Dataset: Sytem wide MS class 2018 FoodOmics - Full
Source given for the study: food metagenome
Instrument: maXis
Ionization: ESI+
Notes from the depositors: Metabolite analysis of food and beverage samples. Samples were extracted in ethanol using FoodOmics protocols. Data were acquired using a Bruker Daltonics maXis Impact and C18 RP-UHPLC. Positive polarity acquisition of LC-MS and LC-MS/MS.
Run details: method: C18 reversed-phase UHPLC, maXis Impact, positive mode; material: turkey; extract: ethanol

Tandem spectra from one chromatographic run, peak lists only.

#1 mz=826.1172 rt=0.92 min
188.0704	284
189.0726	42
205.0956	118
540.0000	25
622.0300	999
623.0323	143
624.0277	26

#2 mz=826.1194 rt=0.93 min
188.0702	274
189.0707	36
203.0521	29
205.0976	105
206.0941	26
622.0291	999
623.0325	141

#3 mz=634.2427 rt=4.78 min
145.0618	180
162.0221	52
299.1587	58
315.1400	85
330.1495	78
344.1857	103
356.1673	54
376.1568	132
389.1139	52
459.1930	150
505.2010	999
506.2023	245
507.2194	91

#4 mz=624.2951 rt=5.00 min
177.0323	42
393.9695	29
455.9873	24
475.9944	27
477.9894	51
540.0052	114
558.0151	46
622.0287	999

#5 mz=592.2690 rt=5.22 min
130.0476	186
131.0461	67
162.0206	201
177.0321	999
179.0488	668
229.1191	87
231.0410	140
233.0589	222
243.1344	121
283.1599	83
285.1838	728
286.1872	225
288.0628	106
301.1255	70
306.0754	205
308.0901	359
317.1580	230
592.2692	68

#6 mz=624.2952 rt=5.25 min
393.9713	27
455.9875	23
475.9933	30
477.9897	51
540.0059	121
558.0165	41
622.0289	999

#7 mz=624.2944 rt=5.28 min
393.9712	22
455.9861	21
475.9921	21
477.9890	32
540.0057	106
558.0154	38
622.0291	999

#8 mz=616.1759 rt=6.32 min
539.9973	46
557.1664	316
558.1629	69
614.1783	54
616.1764	999

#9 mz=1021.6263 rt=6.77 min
184.0729	505
361.2729	61
385.2717	68
463.2221	73
481.2332	399
482.2386	82
497.1953	47
502.2917	104
520.3407	413
521.3441	122
522.2527	76
524.2753	999
525.2804	241
526.2931	92
542.3187	45
544.3409	79
546.2586	125
547.2595	39

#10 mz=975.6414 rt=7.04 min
104.1071	79
184.0724	187
459.2500	34
478.3315	42
496.3394	999
497.3436	298
498.3428	45
502.2911	22
518.3234	40

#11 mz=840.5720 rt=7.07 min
86.0970	27
146.9808	180
339.2899	100
485.2639	532
486.2653	126
487.2672	31
544.3379	999
545.3412	313
546.3434	55

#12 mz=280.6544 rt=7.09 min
86.0966	206
104.1051	378
110.9768	159
112.9897	250
118.9211	198
124.9991	911
136.9290	751
154.9407	274
162.9460	142
166.0627	147
172.9530	251
180.9570	159
181.0245	166
184.0726	999
198.9654	265
216.9786	271
228.9777	135
240.0970	154

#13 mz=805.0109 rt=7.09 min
86.0955	50
146.9828	347
184.0713	118
339.2876	198
340.2910	53
485.2636	582
486.2721	166
487.2734	29
511.7897	29
541.3266	135
541.8329	70
542.3369	32
544.3380	999
545.3400	358
546.3491	89
801.9998	76
802.5026	48
803.0010	45

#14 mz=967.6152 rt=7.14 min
266.2839	25
358.3091	22
389.3048	999
390.3085	281
391.3123	42
438.2973	95
439.2989	31
530.3233	163
531.3274	56

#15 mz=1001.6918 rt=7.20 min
104.1065	165
184.0727	381
240.0963	26
443.2506	80
480.3437	973
481.3490	252
482.3611	179
483.3630	32
485.2650	45
502.3276	192
503.3296	44
504.3419	84
522.3550	999
523.3574	267
524.3600	50
544.3377	72
594.3441	30
1001.6940	219

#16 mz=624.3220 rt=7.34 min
265.0069	39
283.0184	98
341.3048	114
393.9673	21
415.9713	20
443.2529	68
461.2643	40
477.9905	47
540.0054	109
558.0175	41
622.0293	999
624.3218	59

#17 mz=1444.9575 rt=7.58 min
341.3048	222
342.3078	45
421.2732	26
464.3134	128
465.3166	30
482.3241	999
483.3272	248
484.3307	48
963.6401	37
964.6393	24

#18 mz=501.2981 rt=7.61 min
81.0703	22
95.0840	28
120.9660	91
176.9939	35
195.0019	139
339.2906	34
341.3045	450
342.3083	67
361.2740	46
363.2900	23
381.3001	40
443.2528	136
444.2538	22
461.2646	999
462.2669	155

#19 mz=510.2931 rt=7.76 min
124.9361	195
167.9780	419
185.9893	96
226.0154	88
341.3040	279
342.3110	48
449.2402	999
450.2439	296
451.2456	84
467.2499	92
510.2937	607

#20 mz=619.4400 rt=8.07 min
184.0732	929
185.0748	49
287.9464	68
289.9459	59
331.9509	57
351.9594	50
393.9721	169
413.9724	151
415.9723	110
455.9871	189
457.9824	52
475.9923	150
477.9866	313
478.9781	50
540.0052	750
541.0070	56
558.0153	332
619.4379	999

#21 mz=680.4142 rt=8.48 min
109.1003	54
124.9974	38
146.9811	43
184.0723	999
185.0798	62
229.1430	39
242.1370	32
327.2279	57
341.3052	37
349.2118	182
350.2156	53
379.2812	823
380.2833	99
495.4051	464
496.4106	174
499.3804	55
677.4813	67
678.4723	128

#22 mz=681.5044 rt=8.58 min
184.0701	128
325.2109	999
326.2135	166
327.2210	38
379.2854	53
495.4051	30

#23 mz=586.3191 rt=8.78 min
81.0697	186
137.1308	476
138.1355	74
266.0493	74
280.0620	121
336.1246	256
362.1428	661
362.1891	71
363.1397	71
408.1501	999
409.1521	227
544.2784	206
545.2717	69

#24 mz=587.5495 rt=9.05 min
587.5499	999

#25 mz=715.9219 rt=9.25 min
126.0543	307
138.0542	232
144.0656	310
168.0639	118
184.0728	224
186.0742	524
204.0857	639
205.0870	55
252.2685	69
264.2680	999
265.2710	173
282.2795	155
407.1711	71
502.4989	113
503.4946	55
520.5089	411
521.5135	209
682.5609	47

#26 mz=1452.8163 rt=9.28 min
884.6003	25
1452.8207	999

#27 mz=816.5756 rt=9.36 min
146.9801	127
184.0726	999
185.0753	90
204.0817	59
633.5140	51
637.4952	67
757.5186	149
758.5159	97
814.5697	68
816.5756	187

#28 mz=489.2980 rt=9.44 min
307.1667	999
308.1701	233
353.1729	877
354.1751	260
371.1829	61
489.2963	711

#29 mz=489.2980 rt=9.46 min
137.1284	25
307.1664	999
308.1703	215
309.1781	25
353.1721	956
354.1752	245
355.1786	26
371.1828	147
372.1893	26
489.2964	864

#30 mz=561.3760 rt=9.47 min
125.0966	19
225.1115	59
281.1351	60
282.2825	21
337.2742	29
490.2963	26
519.3024	24
558.3856	28
559.3881	57
559.4323	19
559.5190	86
561.3757	999

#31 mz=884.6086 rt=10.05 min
184.0735	17
884.6072	999

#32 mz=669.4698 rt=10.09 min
158.9610	52
226.9567	58
333.2018	122
337.2682	48
389.2268	63
441.2989	60
669.4699	999

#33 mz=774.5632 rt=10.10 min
86.0965	35
184.0728	999
185.0751	71
195.0024	28
200.9520	31
351.1574	35
756.5536	58
757.5546	56
771.5193	136
772.0217	102
772.5413	138
774.5649	46

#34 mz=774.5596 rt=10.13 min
124.9987	26
162.9054	55
184.0726	999
185.0763	87
195.0020	30
351.1541	86
352.1548	38
369.1767	32
577.5174	32
631.3824	29
632.4015	32
756.5556	63
757.5562	30
771.0175	63
771.5142	115
772.0128	138
772.5292	115
774.5698	35

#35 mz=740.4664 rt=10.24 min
107.0858	23
120.9643	24
121.0977	21
164.0083	59
184.0729	999
185.0724	31
597.4855	317
598.4948	104
599.4419	67
599.4946	28
600.4410	28
602.5231	20
697.4166	67
698.4234	40
738.5505	382
740.4559	55

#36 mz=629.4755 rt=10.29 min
200.9541	49
291.1887	151
351.1548	189
627.4583	999
629.4745	762

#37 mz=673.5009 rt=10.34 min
184.0728	228
200.9524	54
216.9218	63
335.2202	76
391.2413	49
603.4501	77
670.4736	184
671.4837	135
673.5012	999

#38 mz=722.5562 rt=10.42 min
184.0722	15
203.0513	8
226.9498	9
362.2787	9
653.4630	8
655.4926	36
656.4872	13
722.5541	999

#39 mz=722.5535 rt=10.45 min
184.0694	53
216.9257	52
226.9477	79
284.8139	37
361.2715	38
653.4731	38
654.4807	40
655.4918	95
722.5572	999

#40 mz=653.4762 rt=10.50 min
216.9235	53
226.9499	90
317.2077	272
329.1520	129
330.1530	59
337.2903	53
351.1591	69
373.1364	98
373.2397	95
653.4745	999

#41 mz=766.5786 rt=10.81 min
146.9825	139
216.9217	52
226.9517	120
279.2699	99
337.2733	149
561.5254	72
623.5040	287
624.5125	136
625.5148	63
635.4669	75
636.4677	72
707.4972	182
708.5035	115
766.5782	999

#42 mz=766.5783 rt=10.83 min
146.9809	60
184.0746	24
216.9189	29
226.9533	25
279.2657	31
337.2737	50
623.5045	221
624.5119	46
625.5135	24
635.4666	70
636.4722	29
707.5023	105
708.5098	61
763.4957	22
766.5790	999

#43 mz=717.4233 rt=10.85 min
158.9626	40
193.1586	42
216.9215	64
317.8786	42
441.2147	76
497.2766	999
498.2821	305
499.2886	71
583.4379	40
659.5207	49
715.4956	41
717.4266	212

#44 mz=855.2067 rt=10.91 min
216.9255	31
226.9485	37
299.0615	23
355.0697	29
356.0645	26
357.0652	27
371.1042	21
559.4398	28
852.5298	20
855.2055	999

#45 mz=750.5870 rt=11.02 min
585.4520	54
586.4563	19
611.4645	20
612.4587	26
619.3425	23
748.6029	19
750.5858	999

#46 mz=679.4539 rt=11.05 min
609.4479	36
611.4651	999
612.4656	457
613.4705	125
677.4857	67

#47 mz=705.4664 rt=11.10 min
637.4796	999
638.4815	508
639.4865	117

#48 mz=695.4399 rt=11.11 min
80.9478	138
637.4783	999
638.4834	427
639.4846	133
693.4994	53

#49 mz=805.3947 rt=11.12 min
637.4116	45
637.4801	999
638.4861	466
639.4850	87
802.2124	32
802.5342	70
802.8811	40

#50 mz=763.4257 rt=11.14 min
337.2738	47
623.5059	150
624.5065	91
637.4803	999
638.4846	418
639.4838	75
707.4962	35

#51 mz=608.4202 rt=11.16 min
605.3948	22
605.4660	21
608.4205	999

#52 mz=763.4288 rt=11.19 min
158.9635	54
226.9479	35
337.2723	48
623.5082	254
624.5010	91
637.4794	999
638.4863	413
639.4877	60

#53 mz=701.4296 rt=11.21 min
216.9213	26
226.9511	40
633.4921	23
637.4805	327
638.4829	101
645.3691	999
646.3705	546
647.3784	108
701.4282	21

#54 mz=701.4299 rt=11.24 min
158.9601	24
226.9494	63
228.1482	56
497.2844	28
633.5102	23
637.4844	167
638.4816	30
645.3687	999
646.3724	477
647.3759	92
699.4658	35

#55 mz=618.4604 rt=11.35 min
80.9484	65
393.9733	25
413.9753	29
415.9714	25
477.9867	70
540.0091	137
558.0154	28
560.5030	999
561.5037	377
562.5090	56
615.5712	33
616.5838	24

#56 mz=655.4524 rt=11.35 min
321.2386	100
377.2739	35
587.4641	999
588.4677	395
589.4688	88

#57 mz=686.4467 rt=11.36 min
560.4304	57
560.5028	999
561.4498	91
561.5037	459
562.5019	79
683.5227	62
684.4461	51

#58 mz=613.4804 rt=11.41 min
613.4807	999

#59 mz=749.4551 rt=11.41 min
613.4826	999
614.4843	373
615.4839	150

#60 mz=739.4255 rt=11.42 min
613.4797	999
614.4818	420
701.4567	58
702.4323	51
737.4962	107

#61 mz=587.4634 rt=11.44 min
264.2678	61
585.4476	926
587.4634	999

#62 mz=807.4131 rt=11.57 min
639.4968	999
640.5003	620
641.5015	171

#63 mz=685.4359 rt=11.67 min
685.4357	999

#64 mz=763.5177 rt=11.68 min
98.0693	62
101.0708	999
102.0762	68
226.9508	100
623.5063	164
624.5040	48
627.4939	275
628.4960	126
639.4943	135
691.5316	59
692.5313	232
693.5325	90

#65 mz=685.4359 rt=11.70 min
685.4360	999

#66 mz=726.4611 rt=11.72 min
685.4362	999
686.4394	493
687.4427	101

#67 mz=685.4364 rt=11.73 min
685.4363	999

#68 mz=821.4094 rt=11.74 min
165.1111	37
216.9214	50
665.5110	35
685.4348	999
686.4404	461
687.4497	139
691.5233	79
692.5318	60

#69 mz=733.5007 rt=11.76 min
226.9511	112
665.5132	999
666.5168	438
667.5186	114

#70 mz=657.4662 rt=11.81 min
90.9777	27
216.9195	29
226.9531	26
589.4794	999
590.4839	424
591.4832	122

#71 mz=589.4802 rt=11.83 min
309.3264	47
310.3119	266
587.5439	545
589.4808	999

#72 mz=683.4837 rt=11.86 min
90.9772	26
615.4968	999
616.4997	388
617.4984	75

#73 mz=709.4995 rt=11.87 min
639.4997	47
641.4106	33
641.5109	999
642.5140	482
643.5233	111
707.1761	49

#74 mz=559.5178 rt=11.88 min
559.3771	29
559.5175	999
